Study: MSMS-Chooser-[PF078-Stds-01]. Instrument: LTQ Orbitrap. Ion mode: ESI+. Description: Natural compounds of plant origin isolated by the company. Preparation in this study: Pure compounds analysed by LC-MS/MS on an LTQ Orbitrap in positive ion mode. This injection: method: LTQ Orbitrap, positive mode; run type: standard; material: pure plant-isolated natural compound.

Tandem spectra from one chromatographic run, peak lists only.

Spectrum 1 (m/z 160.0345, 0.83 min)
118.0014 / 42, 82.0207 / 637, 81.0174 / 1000, 80.0251 / 661, 80.0209 / 199, 79.0217 / 752, 72.0812 / 20, 65.9940 / 50, 63.9984 / 33

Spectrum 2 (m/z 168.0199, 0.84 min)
152.9664 / 221, 150.9510 / 402, 144.9877 / 216, 138.0180 / 245, 134.9560 / 434, 108.0165 / 423, 79.0216 / 432, 78.0138 / 1000, 62.9905 / 634, 61.0113 / 225

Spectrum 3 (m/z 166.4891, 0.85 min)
150.9509 / 171, 148.9558 / 237, 134.9558 / 182, 132.9607 / 184, 124.9907 / 164, 79.0217 / 503, 78.0138 / 1000, 62.9905 / 590, 62.0191 / 238, 61.0112 / 264

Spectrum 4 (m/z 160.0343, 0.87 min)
118.0015 / 32, 82.0206 / 619, 81.0173 / 1000, 80.0249 / 697, 80.0208 / 201, 79.0215 / 718, 72.0811 / 25, 65.9941 / 39, 63.9982 / 32

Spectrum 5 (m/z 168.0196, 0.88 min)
152.9666 / 253, 150.9509 / 402, 144.9876 / 235, 138.0180 / 248, 134.9559 / 439, 108.0164 / 474, 79.0216 / 378, 78.0138 / 1000, 62.9905 / 615, 61.0113 / 225

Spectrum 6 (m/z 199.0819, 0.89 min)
121.0680 / 1000, 79.0215 / 44, 65.0061 / 187, 57.0706 / 381

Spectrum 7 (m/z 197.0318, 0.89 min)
180.9664 / 319, 167.0298 / 313, 158.0253 / 162, 137.0285 / 1000, 128.0230 / 168, 116.0050 / 945, 107.0000 / 297, 79.0216 / 236, 57.0705 / 475, 56.9654 / 155

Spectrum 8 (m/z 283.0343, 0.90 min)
241.0413 / 90, 223.0309 / 497, 180.9843 / 177, 164.8436 / 63, 162.1122 / 1000, 144.1019 / 101, 84.9600 / 540, 83.9531 / 51, 70.0657 / 262, 67.0736 / 49

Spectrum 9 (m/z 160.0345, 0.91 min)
118.0015 / 45, 82.0207 / 650, 81.0174 / 1000, 80.0250 / 657, 80.0208 / 214, 79.0216 / 759, 65.9941 / 37, 63.9983 / 45, 63.0069 / 21

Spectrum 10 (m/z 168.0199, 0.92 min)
152.9667 / 253, 150.9512 / 437, 144.9879 / 213, 138.0183 / 274, 134.9561 / 385, 108.0166 / 481, 79.0217 / 407, 78.0139 / 1000, 62.9906 / 636, 61.0113 / 222

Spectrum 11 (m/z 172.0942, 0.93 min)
172.0940 / 1000, 148.9772 / 160, 136.1433 / 67, 128.9514 / 63, 94.0325 / 170

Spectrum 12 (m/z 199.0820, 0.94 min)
121.0681 / 1000, 79.0217 / 43, 65.0061 / 139, 57.0706 / 344

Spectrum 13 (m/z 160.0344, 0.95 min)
118.0016 / 35, 82.0207 / 660, 81.0174 / 1000, 80.0250 / 601, 80.0209 / 208, 79.0217 / 829, 72.0812 / 24, 65.9941 / 43, 63.9983 / 35, 61.0113 / 20

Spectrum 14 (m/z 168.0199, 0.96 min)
152.9666 / 232, 150.9510 / 412, 144.9879 / 194, 138.0182 / 215, 134.9561 / 452, 108.0166 / 473, 79.0216 / 369, 78.0139 / 1000, 62.9906 / 614, 61.0114 / 224

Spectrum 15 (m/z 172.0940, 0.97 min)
172.0944 / 1000, 148.9768 / 142, 130.9666 / 94, 94.0326 / 136

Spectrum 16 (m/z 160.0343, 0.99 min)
118.0020 / 64, 82.0208 / 647, 81.0175 / 1000, 80.0251 / 701, 80.0210 / 208, 79.0218 / 772, 72.0814 / 32, 65.9942 / 46, 63.9982 / 37

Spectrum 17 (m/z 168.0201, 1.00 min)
152.9663 / 256, 150.9509 / 389, 144.9877 / 211, 138.0180 / 226, 134.9560 / 391, 108.0164 / 479, 79.0216 / 371, 78.0138 / 1000, 62.9905 / 622, 61.0113 / 234

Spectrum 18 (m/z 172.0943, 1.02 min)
172.0942 / 1000, 148.9771 / 214, 137.0147 / 48, 94.0324 / 189, 89.9404 / 80, 89.0720 / 46, 59.9718 / 45

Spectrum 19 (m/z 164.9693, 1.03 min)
152.9302 / 93, 150.9514 / 375, 144.9877 / 410, 134.9196 / 261, 123.9915 / 1000, 114.9862 / 959, 113.9884 / 64, 84.9601 / 233, 79.0218 / 865, 62.0192 / 673

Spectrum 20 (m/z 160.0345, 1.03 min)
118.0017 / 81, 108.9961 / 24, 82.0208 / 639, 81.0175 / 1000, 80.0251 / 645, 80.0210 / 196, 79.0218 / 696, 72.0813 / 42, 65.9943 / 52, 63.9984 / 43

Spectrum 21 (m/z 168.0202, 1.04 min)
152.9666 / 214, 150.9509 / 383, 144.9878 / 217, 138.0181 / 288, 134.9560 / 381, 108.0165 / 478, 79.0216 / 342, 78.0139 / 1000, 62.9906 / 547, 61.0113 / 210

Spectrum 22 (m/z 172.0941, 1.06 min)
172.0943 / 1000, 148.9772 / 200, 130.9660 / 82, 100.8796 / 61, 94.0324 / 223, 79.0217 / 150

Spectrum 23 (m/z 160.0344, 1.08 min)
118.0017 / 78, 116.0051 / 33, 82.0208 / 631, 81.0174 / 1000, 80.0251 / 646, 80.0209 / 204, 79.0217 / 763, 72.0814 / 32, 65.9942 / 43, 63.9984 / 30

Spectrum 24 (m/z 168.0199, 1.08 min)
152.9665 / 242, 150.9508 / 398, 144.9876 / 284, 138.0179 / 339, 134.9559 / 464, 108.0164 / 571, 79.0215 / 421, 78.0138 / 1000, 62.9905 / 681, 61.0113 / 223

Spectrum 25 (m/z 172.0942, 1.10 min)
172.0941 / 1000, 148.9767 / 231, 142.0484 / 66, 136.9965 / 55, 130.9661 / 78, 107.9506 / 86, 97.8979 / 52, 94.0322 / 147, 89.9403 / 63, 79.0217 / 109

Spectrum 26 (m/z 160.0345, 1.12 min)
118.0013 / 98, 116.0049 / 29, 82.0206 / 685, 81.0174 / 1000, 80.0250 / 618, 80.0208 / 198, 79.0216 / 688, 72.0812 / 21, 65.9941 / 35, 63.9983 / 30

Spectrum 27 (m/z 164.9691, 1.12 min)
152.9303 / 110, 150.9510 / 435, 144.9879 / 360, 134.9194 / 249, 123.9912 / 900, 114.9860 / 1000, 86.9559 / 73, 84.9599 / 270, 79.0217 / 918, 62.0191 / 670

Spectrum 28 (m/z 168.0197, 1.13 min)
152.9665 / 237, 150.9508 / 380, 144.9875 / 181, 138.0179 / 253, 134.9558 / 360, 108.0163 / 509, 79.0215 / 362, 78.0137 / 1000, 62.9905 / 571, 61.0112 / 233

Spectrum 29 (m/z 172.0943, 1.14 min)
172.0941 / 1000, 148.9771 / 313, 130.9664 / 67, 127.1352 / 44, 123.0068 / 51, 94.0324 / 216, 89.9400 / 107, 79.0217 / 51

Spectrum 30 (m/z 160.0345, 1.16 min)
118.0016 / 88, 116.0049 / 36, 108.9962 / 70, 82.0207 / 716, 81.0174 / 1000, 80.0251 / 687, 80.0209 / 215, 79.0216 / 822, 65.9943 / 38, 63.9983 / 34

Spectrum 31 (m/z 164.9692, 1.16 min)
150.9507 / 425, 144.9876 / 402, 134.9198 / 254, 123.9914 / 774, 114.9860 / 802, 105.9809 / 81, 84.9599 / 262, 79.0217 / 1000, 62.0191 / 701, 61.0113 / 103

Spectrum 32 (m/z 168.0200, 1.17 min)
152.9664 / 217, 150.9509 / 393, 144.9879 / 232, 138.0181 / 270, 134.9559 / 412, 108.0165 / 603, 79.0216 / 427, 78.0138 / 1000, 62.9906 / 632, 61.0113 / 218

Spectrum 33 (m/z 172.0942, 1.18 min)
172.0944 / 1000, 148.9770 / 410, 144.1208 / 55, 133.0388 / 68, 130.9667 / 155, 107.9504 / 73, 94.0320 / 309, 89.9403 / 63, 87.9437 / 54, 71.9298 / 59

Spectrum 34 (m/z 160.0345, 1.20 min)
118.0018 / 86, 116.0053 / 60, 108.9962 / 40, 82.0207 / 575, 81.0174 / 1000, 80.0250 / 634, 80.0209 / 190, 79.0216 / 722, 72.0814 / 40, 63.9983 / 40

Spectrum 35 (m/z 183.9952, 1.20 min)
168.9611 / 146, 161.0022 / 1000, 150.9511 / 143, 144.9877 / 232, 123.9912 / 279, 114.9860 / 232, 97.9351 / 67, 92.0040 / 63, 79.0214 / 342, 62.0191 / 214

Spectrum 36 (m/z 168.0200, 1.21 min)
152.9666 / 218, 150.9510 / 368, 144.9877 / 222, 138.0181 / 315, 134.9559 / 420, 108.0164 / 607, 79.0216 / 395, 78.0138 / 1000, 62.9906 / 617, 61.0113 / 286

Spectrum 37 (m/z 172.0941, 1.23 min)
172.0943 / 1000, 150.0141 / 54, 148.9767 / 295, 142.0928 / 47, 130.9662 / 119, 107.9503 / 68, 94.0324 / 202, 89.9403 / 91, 66.9716 / 42, 52.9613 / 35

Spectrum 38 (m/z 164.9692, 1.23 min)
152.9299 / 105, 150.9507 / 415, 144.9878 / 382, 134.9195 / 178, 123.9913 / 1000, 114.9860 / 877, 84.9601 / 350, 79.0217 / 813, 62.0192 / 598, 61.0112 / 76

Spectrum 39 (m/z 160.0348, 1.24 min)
118.0014 / 110, 116.0053 / 56, 82.0208 / 634, 81.0175 / 1000, 80.0251 / 632, 80.0209 / 203, 79.0217 / 672, 72.0814 / 73, 65.9942 / 45, 63.9984 / 43

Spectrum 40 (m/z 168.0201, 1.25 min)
152.9668 / 216, 150.9510 / 436, 144.9875 / 255, 138.0182 / 364, 134.9559 / 434, 108.0165 / 678, 79.0217 / 385, 78.0139 / 1000, 62.9906 / 692, 61.0113 / 236

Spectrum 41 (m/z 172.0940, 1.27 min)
172.0942 / 1000, 150.0132 / 60, 148.9767 / 453, 130.9664 / 173, 125.9608 / 58, 107.9504 / 97, 94.0324 / 212, 92.0049 / 63, 89.9404 / 139, 71.9300 / 50

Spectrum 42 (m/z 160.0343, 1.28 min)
118.0007 / 115, 116.0051 / 79, 82.0206 / 695, 81.0174 / 1000, 80.0250 / 649, 80.0208 / 240, 79.0216 / 792, 72.0813 / 58, 65.9940 / 45, 55.9350 / 30

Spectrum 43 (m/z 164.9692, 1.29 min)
152.9306 / 129, 150.9512 / 438, 144.9877 / 452, 134.9196 / 290, 123.9913 / 681, 114.9860 / 1000, 86.9562 / 86, 84.9600 / 437, 79.0217 / 914, 62.0191 / 856

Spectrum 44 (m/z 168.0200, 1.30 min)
152.9663 / 216, 150.9510 / 385, 144.9875 / 206, 138.0178 / 333, 134.9558 / 399, 108.0163 / 699, 79.0215 / 429, 78.0138 / 1000, 62.9905 / 585, 61.0113 / 293

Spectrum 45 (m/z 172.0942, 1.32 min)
172.0942 / 1000, 148.9769 / 562, 130.9665 / 136, 107.9503 / 134, 94.0325 / 261, 92.0036 / 50, 89.9403 / 100

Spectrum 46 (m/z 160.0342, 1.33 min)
118.0011 / 118, 116.0050 / 119, 108.9961 / 51, 107.0000 / 46, 82.0206 / 679, 81.0173 / 1000, 80.0250 / 686, 80.0208 / 233, 79.0216 / 727, 72.0813 / 65

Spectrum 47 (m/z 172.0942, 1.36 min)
172.0941 / 1000, 148.9767 / 336, 130.9663 / 160, 125.9609 / 95, 109.1090 / 48, 107.9505 / 61, 107.8510 / 44, 102.9869 / 45, 94.0323 / 241, 89.9402 / 131

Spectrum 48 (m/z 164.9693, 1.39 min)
152.9301 / 108, 150.9509 / 343, 144.9874 / 381, 134.9197 / 239, 123.9914 / 776, 114.9860 / 1000, 105.9812 / 68, 84.9601 / 454, 79.0217 / 823, 62.0191 / 714

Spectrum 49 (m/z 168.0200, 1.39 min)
152.9670 / 198, 150.9510 / 370, 144.9877 / 235, 138.0177 / 273, 134.9559 / 389, 108.0164 / 584, 79.0217 / 413, 78.0138 / 1000, 62.9905 / 572, 61.0113 / 205

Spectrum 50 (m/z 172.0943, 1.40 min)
172.0940 / 1000, 148.9767 / 480, 130.9666 / 213, 125.9609 / 75, 107.9506 / 79, 94.0323 / 182, 89.9401 / 151, 71.9299 / 57, 54.9605 / 38

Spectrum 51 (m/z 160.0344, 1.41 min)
118.0016 / 78, 116.0051 / 124, 113.9635 / 56, 106.9999 / 65, 82.0207 / 609, 81.0174 / 1000, 80.0250 / 561, 80.0209 / 177, 79.0216 / 712, 72.0814 / 62

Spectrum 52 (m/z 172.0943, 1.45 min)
172.0941 / 1000, 148.9769 / 521, 130.9663 / 179, 125.9605 / 81, 107.9502 / 99, 94.0323 / 225, 89.9401 / 143, 83.0595 / 41, 74.0192 / 40, 62.9955 / 38

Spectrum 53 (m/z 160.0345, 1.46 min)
118.0015 / 139, 116.0051 / 161, 113.9640 / 73, 106.9999 / 74, 82.0207 / 694, 81.0174 / 1000, 80.0250 / 662, 80.0208 / 220, 79.0216 / 776, 72.0812 / 70

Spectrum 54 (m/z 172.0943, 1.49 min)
172.0942 / 1000, 150.0150 / 50, 148.9769 / 582, 130.9661 / 154, 128.0027 / 41, 125.9610 / 83, 107.9505 / 97, 105.8728 / 40, 94.0322 / 221, 89.9400 / 160

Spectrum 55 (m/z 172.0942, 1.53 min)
172.0942 / 1000, 150.0138 / 93, 148.9769 / 524, 130.9663 / 173, 125.9605 / 90, 107.9505 / 85, 94.0324 / 220, 89.9401 / 123

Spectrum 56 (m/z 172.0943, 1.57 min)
172.0941 / 1000, 150.0133 / 53, 148.9768 / 531, 130.9661 / 130, 128.9497 / 39, 125.9612 / 80, 107.9504 / 79, 94.0323 / 192, 89.9402 / 127, 58.0873 / 31

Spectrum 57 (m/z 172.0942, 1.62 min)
172.0942 / 1000, 150.0137 / 59, 148.9769 / 546, 130.9662 / 234, 128.9511 / 43, 125.9609 / 74, 107.9505 / 72, 94.0325 / 205, 89.9401 / 168, 78.8935 / 43

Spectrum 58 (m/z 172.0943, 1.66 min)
172.0941 / 1000, 150.0137 / 64, 148.9768 / 521, 130.9660 / 165, 125.9609 / 40, 107.9503 / 79, 94.0323 / 195, 89.9401 / 113, 84.9599 / 48, 61.9221 / 36

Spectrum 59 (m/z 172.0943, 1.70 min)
172.0942 / 1000, 150.0140 / 53, 148.9768 / 459, 130.9661 / 197, 125.9609 / 41, 122.0195 / 36, 107.9505 / 102, 94.0322 / 220, 92.0025 / 41, 89.9402 / 165

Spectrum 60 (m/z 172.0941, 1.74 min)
172.0942 / 1000, 150.0139 / 105, 148.9770 / 570, 130.9662 / 157, 125.9610 / 91, 107.9505 / 122, 94.0323 / 143, 92.0101 / 59, 89.9401 / 151, 71.9296 / 53

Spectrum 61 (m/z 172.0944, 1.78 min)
172.0941 / 1000, 150.0143 / 62, 148.9770 / 503, 130.9664 / 251, 125.9611 / 96, 107.9504 / 64, 103.0127 / 41, 94.0323 / 168, 89.9400 / 115, 84.9599 / 62

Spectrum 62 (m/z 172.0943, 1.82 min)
172.0941 / 1000, 150.0138 / 35, 148.9770 / 472, 130.9662 / 207, 125.9609 / 128, 124.9681 / 35, 107.9504 / 79, 94.0323 / 163, 89.9400 / 152, 71.9295 / 41

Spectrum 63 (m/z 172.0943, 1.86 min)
172.0941 / 1000, 150.0139 / 70, 148.9768 / 617, 130.9666 / 197, 125.9609 / 53, 122.0193 / 57, 107.9503 / 176, 94.0323 / 145, 89.9401 / 165, 84.9598 / 61

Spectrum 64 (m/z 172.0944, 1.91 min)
172.0942 / 1000, 150.0140 / 104, 148.9769 / 757, 130.9660 / 214, 128.9501 / 46, 125.9608 / 132, 107.9505 / 170, 94.0325 / 217, 89.9401 / 187, 72.0445 / 42

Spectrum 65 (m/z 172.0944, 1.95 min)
172.0941 / 1000, 150.0139 / 108, 148.9767 / 523, 130.9665 / 207, 125.9608 / 81, 107.9504 / 92, 94.1229 / 27, 94.0323 / 140, 89.9401 / 140, 55.9347 / 31

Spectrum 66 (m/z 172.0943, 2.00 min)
172.0941 / 1000, 150.0144 / 124, 148.9769 / 576, 130.9660 / 261, 125.9608 / 105, 107.9504 / 150, 94.0322 / 246, 92.0107 / 74, 89.9403 / 197, 84.9601 / 68

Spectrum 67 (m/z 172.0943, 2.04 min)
172.0941 / 1000, 150.0138 / 109, 148.9769 / 547, 130.9660 / 223, 125.9608 / 99, 122.0190 / 53, 107.9506 / 139, 94.0321 / 200, 89.9400 / 193, 72.9376 / 41

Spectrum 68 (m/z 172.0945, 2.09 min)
172.0943 / 1000, 150.0140 / 70, 148.9770 / 562, 130.9661 / 238, 128.9507 / 63, 125.9611 / 135, 122.0190 / 73, 107.9506 / 120, 94.0324 / 169, 89.9402 / 155

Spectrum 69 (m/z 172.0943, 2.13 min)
172.0941 / 1000, 150.0144 / 85, 148.9769 / 563, 130.9661 / 233, 125.9610 / 120, 122.0191 / 61, 107.9504 / 114, 94.0321 / 250, 89.9401 / 162, 84.9599 / 67

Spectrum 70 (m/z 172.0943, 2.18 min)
172.0941 / 1000, 150.0138 / 130, 148.9770 / 523, 130.9664 / 212, 128.9516 / 40, 125.9608 / 63, 122.0187 / 45, 107.9505 / 122, 94.0322 / 258, 89.9401 / 150

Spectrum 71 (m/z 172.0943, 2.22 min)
172.0940 / 1000, 157.8617 / 39, 150.0139 / 95, 148.9768 / 616, 130.9661 / 200, 125.9607 / 79, 122.0192 / 67, 107.9504 / 117, 94.0323 / 146, 89.9400 / 223

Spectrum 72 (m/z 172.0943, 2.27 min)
172.0942 / 1000, 150.0143 / 96, 148.9769 / 518, 130.9660 / 227, 125.9603 / 83, 122.0189 / 42, 107.9505 / 115, 94.0323 / 221, 89.9401 / 153, 71.9298 / 36

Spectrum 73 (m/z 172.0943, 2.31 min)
172.0941 / 1000, 150.0141 / 105, 148.9769 / 588, 130.9660 / 239, 125.9607 / 87, 122.0188 / 49, 107.9503 / 106, 94.0322 / 188, 89.9401 / 134, 71.9297 / 35

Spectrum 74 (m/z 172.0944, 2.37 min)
172.0943 / 1000, 163.0391 / 71, 150.0139 / 113, 148.9770 / 545, 130.9664 / 194, 125.9608 / 82, 107.9505 / 104, 94.0322 / 172, 89.9401 / 124, 84.9600 / 58

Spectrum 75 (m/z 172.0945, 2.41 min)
172.0940 / 1000, 150.0139 / 169, 148.9772 / 566, 130.9661 / 254, 125.9605 / 102, 122.0192 / 77, 107.9505 / 100, 94.0324 / 231, 89.9401 / 210, 71.9298 / 54

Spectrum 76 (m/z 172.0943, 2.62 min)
172.0942 / 1000, 150.0143 / 173, 148.9770 / 562, 132.0034 / 44, 130.9662 / 221, 125.9609 / 69, 122.0192 / 92, 107.9505 / 130, 94.0323 / 199, 89.9401 / 206

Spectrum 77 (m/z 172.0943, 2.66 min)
172.0943 / 1000, 150.0140 / 128, 148.9768 / 561, 130.9661 / 203, 125.9609 / 78, 122.0190 / 85, 107.9504 / 151, 94.0323 / 229, 89.9399 / 170, 84.9600 / 35

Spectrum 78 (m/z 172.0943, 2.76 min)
172.0941 / 1000, 150.0142 / 135, 148.9769 / 505, 130.9667 / 190, 125.9605 / 74, 122.0190 / 92, 112.0487 / 31, 107.9503 / 96, 94.0322 / 181, 89.9401 / 180

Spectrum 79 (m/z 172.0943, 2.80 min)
172.0941 / 1000, 150.0143 / 141, 148.9767 / 524, 130.9663 / 235, 125.9610 / 73, 122.0190 / 92, 107.9504 / 106, 94.0323 / 210, 92.0110 / 49, 89.9400 / 125

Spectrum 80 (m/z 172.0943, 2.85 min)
172.0941 / 1000, 150.0142 / 137, 148.9770 / 520, 130.9661 / 138, 125.9607 / 82, 122.0189 / 87, 107.9502 / 109, 94.0325 / 155, 89.9401 / 126, 84.9600 / 45

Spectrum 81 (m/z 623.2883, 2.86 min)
545.2762 / 64, 467.2433 / 149, 407.2204 / 140, 389.2105 / 47, 213.1280 / 52, 207.1009 / 42, 133.1010 / 49, 97.0652 / 157, 92.0110 / 59, 79.0218 / 1000

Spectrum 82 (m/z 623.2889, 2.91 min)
489.3748 / 61, 467.2440 / 232, 411.7338 / 57, 407.2214 / 135, 324.8909 / 58, 257.3107 / 53, 243.9235 / 58, 118.9552 / 58, 97.0650 / 142, 79.0216 / 1000

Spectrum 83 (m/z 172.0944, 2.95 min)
172.0942 / 1000, 150.0143 / 225, 148.9770 / 487, 130.9667 / 164, 125.9608 / 93, 122.0192 / 120, 107.9506 / 98, 94.0325 / 211, 89.9402 / 155, 84.9604 / 53

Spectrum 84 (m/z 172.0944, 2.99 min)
172.0942 / 1000, 150.0139 / 233, 148.9768 / 412, 130.9658 / 168, 128.9506 / 41, 125.9611 / 74, 122.0189 / 73, 107.9504 / 112, 94.0325 / 206, 89.9400 / 100

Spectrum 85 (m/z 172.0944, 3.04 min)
172.0941 / 1000, 150.0142 / 137, 148.9768 / 491, 130.9661 / 183, 125.9607 / 78, 122.0190 / 89, 107.9504 / 135, 94.0323 / 179, 89.9401 / 171, 84.9599 / 53

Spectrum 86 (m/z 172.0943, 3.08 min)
172.0940 / 1000, 150.0141 / 169, 148.9768 / 505, 130.9662 / 163, 125.9607 / 76, 122.0191 / 65, 107.9503 / 108, 94.0322 / 198, 89.9402 / 153, 72.9378 / 49

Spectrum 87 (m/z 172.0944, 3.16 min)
172.0942 / 1000, 150.0141 / 147, 148.9768 / 445, 130.9661 / 134, 125.9612 / 60, 122.0194 / 109, 107.9505 / 104, 94.0322 / 171, 89.9400 / 162, 84.9600 / 56

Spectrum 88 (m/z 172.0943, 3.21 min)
172.0942 / 1000, 150.0137 / 173, 148.9768 / 517, 130.9661 / 187, 125.9608 / 76, 122.0190 / 100, 107.9505 / 63, 94.0321 / 193, 89.9403 / 154, 70.0660 / 33

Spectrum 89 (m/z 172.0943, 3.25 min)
172.0941 / 1000, 150.0140 / 226, 148.9767 / 540, 130.9663 / 214, 125.9609 / 70, 122.0190 / 136, 107.9504 / 98, 94.0321 / 233, 89.9401 / 131, 84.9598 / 52

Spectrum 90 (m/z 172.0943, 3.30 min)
172.0942 / 1000, 150.0143 / 139, 148.9767 / 378, 130.9661 / 161, 125.9610 / 77, 122.0189 / 78, 107.9499 / 53, 94.0323 / 150, 89.9400 / 127, 71.9299 / 39

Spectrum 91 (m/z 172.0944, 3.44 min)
172.0943 / 1000, 150.0141 / 209, 148.9771 / 520, 132.0035 / 36, 130.9661 / 237, 125.9616 / 50, 122.0191 / 96, 107.9506 / 72, 94.0325 / 280, 89.9403 / 145

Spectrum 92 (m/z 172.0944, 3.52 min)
172.0942 / 1000, 159.9106 / 32, 150.0144 / 191, 148.9771 / 435, 130.9665 / 161, 125.9615 / 54, 122.0191 / 102, 107.9503 / 100, 94.0323 / 182, 89.9401 / 158

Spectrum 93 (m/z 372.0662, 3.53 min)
327.0083 / 260, 293.2122 / 60, 251.0002 / 119, 174.9922 / 186, 98.9844 / 1000, 92.0050 / 80, 57.0133 / 51

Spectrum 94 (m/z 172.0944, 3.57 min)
172.0945 / 1000, 150.0141 / 156, 148.9770 / 403, 130.9665 / 195, 125.9607 / 53, 122.0194 / 114, 107.9503 / 70, 94.0323 / 192, 92.0109 / 97, 89.9403 / 94

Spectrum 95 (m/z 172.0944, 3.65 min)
172.0941 / 1000, 150.0141 / 184, 148.9769 / 373, 130.9662 / 125, 125.9610 / 60, 122.0190 / 99, 107.9504 / 56, 94.0323 / 124, 89.9401 / 100, 84.9600 / 45

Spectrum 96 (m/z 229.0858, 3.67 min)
229.0852 / 132, 163.0386 / 1000, 55.9327 / 43

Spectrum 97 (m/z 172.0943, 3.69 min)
172.0942 / 1000, 150.0139 / 138, 148.9768 / 321, 130.9661 / 107, 128.9512 / 27, 125.9607 / 40, 122.0190 / 94, 107.9505 / 42, 94.0323 / 195, 89.9401 / 113

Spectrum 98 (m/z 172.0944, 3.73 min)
172.0940 / 1000, 150.0140 / 146, 148.9768 / 341, 130.9660 / 143, 125.9608 / 55, 122.0191 / 102, 107.9506 / 48, 94.0323 / 140, 89.9400 / 110, 84.9597 / 36

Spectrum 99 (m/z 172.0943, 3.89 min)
172.0943 / 1000, 150.0141 / 264, 148.9770 / 358, 132.0032 / 47, 130.9664 / 76, 125.9611 / 74, 122.0194 / 146, 107.9506 / 68, 94.0324 / 187, 89.9402 / 89

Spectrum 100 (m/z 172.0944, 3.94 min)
172.0941 / 1000, 159.8507 / 35, 150.0143 / 158, 148.9771 / 254, 130.9662 / 122, 125.9611 / 49, 122.0185 / 129, 107.9506 / 55, 94.0323 / 129, 89.9401 / 91
